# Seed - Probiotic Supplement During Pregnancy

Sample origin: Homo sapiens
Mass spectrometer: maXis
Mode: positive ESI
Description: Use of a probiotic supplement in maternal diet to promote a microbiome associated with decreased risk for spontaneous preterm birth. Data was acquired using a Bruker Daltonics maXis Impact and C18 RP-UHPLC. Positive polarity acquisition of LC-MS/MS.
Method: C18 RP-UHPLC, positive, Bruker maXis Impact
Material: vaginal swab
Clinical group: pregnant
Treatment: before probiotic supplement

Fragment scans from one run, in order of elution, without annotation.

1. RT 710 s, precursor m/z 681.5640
faint | 135.0046,270.9828,331.2103,371.2432,380.2407,389.2690,409.2651,438.2881,496.3279,525.3504,678.9976,679.4632
moderate | 226.9546
intense | 681.5659

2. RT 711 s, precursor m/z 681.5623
faint | 129.9878,135.0082,158.9686,226.9518,337.1046,365.1402,389.2541,496.3366,505.3440,525.3568
intense | 681.5657

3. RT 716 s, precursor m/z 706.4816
faint | 129.9895,135.0060,158.9690,200.9560,216.9259,226.9543,686.7988,687.1415,687.4693
intense | 706.4836

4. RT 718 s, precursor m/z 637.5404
faint | 117.9634,132.9919,158.9688,216.9249,283.2648,311.2998,634.1595,634.4772
moderate | 226.9502
intense | 637.5369

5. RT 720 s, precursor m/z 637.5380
faint | 129.9883,158.9654,226.9544,265.9717,311.2943,362.9264,634.1487,635.1473
intense | 637.5391

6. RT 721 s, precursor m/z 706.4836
faint | 90.9793,135.0020,158.9627,184.8895,197.9804,200.9555,216.9227,226.9534
intense | 706.4829
